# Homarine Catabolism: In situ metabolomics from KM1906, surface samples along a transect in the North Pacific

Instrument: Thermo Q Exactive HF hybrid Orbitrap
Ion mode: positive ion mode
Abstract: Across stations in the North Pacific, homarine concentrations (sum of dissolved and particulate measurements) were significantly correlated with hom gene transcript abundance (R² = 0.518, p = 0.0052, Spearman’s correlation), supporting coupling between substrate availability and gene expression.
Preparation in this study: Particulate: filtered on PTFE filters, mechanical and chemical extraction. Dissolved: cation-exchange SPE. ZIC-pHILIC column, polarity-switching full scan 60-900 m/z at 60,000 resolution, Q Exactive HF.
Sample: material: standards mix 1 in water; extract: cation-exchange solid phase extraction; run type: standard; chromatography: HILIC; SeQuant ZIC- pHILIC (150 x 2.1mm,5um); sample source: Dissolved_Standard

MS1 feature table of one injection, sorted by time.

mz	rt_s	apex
166.975	632	2.0e4
179.995	632	1.9e4
343.109	632	1.9e4
126.092	632	1.7e4
399.891	633	3.2e4
144.138	633	3.1e4
143.032	633	2.3e4
402.884	633	2.2e4
252.144	633	2.1e4
344.076	633	2.0e4
222.950	633	1.7e4
269.994	634	6.9e4
180.003	634	3.2e4
359.977	634	3.2e4
473.113	634	2.0e4
314.147	634	1.9e4
246.033	634	1.7e4
193.134	634	1.7e4
305.070	634	8.4e4
159.996	634	4.4e4
208.935	634	4.2e4
370.046	634	3.3e4
219.987	634	3.1e4
327.052	634	2.9e4
186.012	634	2.9e4
357.099	634	2.0e4
182.027	634	2.0e4
204.010	634	2.0e4
303.969	635	2.2e4
411.034	635	1.7e4
126.066	635	1.7e4
106.075	635	1.7e4
353.976	636	1.8e4
169.122	636	1.7e4
198.005	637	2.2e4
375.117	638	4.4e4
240.918	638	3.8e4
299.053	638	2.6e4
210.930	638	2.2e4
204.022	639	4.2e4
107.967	639	3.6e4
187.126	639	3.1e4
196.040	639	2.6e4
92.071	639	2.1e4
384.359	639	1.9e4
108.081	639	1.8e4
239.032	640	4.3e4
107.071	640	2.7e4
188.948	640	1.9e4
148.112	640	1.7e4
313.997	641	3.4e4
401.887	641	2.9e4
200.968	641	2.8e4
136.950	641	2.4e4
384.403	641	2.3e4
75.094	641	2.2e4
280.900	641	2.2e4
240.066	641	2.0e4
142.048	641	1.8e4
251.223	641	1.8e4
188.027	641	1.8e4
469.939	641	1.8e4
167.107	641	1.7e4
212.165	641	1.7e4
162.929	642	5.6e4
178.123	642	2.5e4
268.893	642	2.5e4
199.169	642	2.4e4
294.973	642	2.0e4
130.061	642	1.7e4
294.952	643	8.8e4
203.956	643	4.6e4
437.113	643	3.2e4
152.128	643	2.2e4
91.051	643	2.0e4
254.112	644	7.6e4
163.076	644	4.2e4
478.866	644	3.3e4
378.863	644	2.9e4
318.054	644	2.9e4
116.002	644	1.9e4
137.984	645	8.1e4
356.881	645	5.7e4
202.922	645	5.6e4
300.885	645	5.1e4
322.910	645	3.6e4
343.296	645	3.2e4
353.936	645	2.6e4
315.921	645	2.3e4
124.043	645	1.9e4
291.068	645	1.7e4
391.961	646	3.2e4
137.082	646	2.4e4
106.053	646	1.8e4
400.888	647	1.0e5
276.095	647	2.5e4
275.928	647	2.0e4
68.050	648	5.7e4
96.958	648	4.0e4
141.051	648	4.0e4
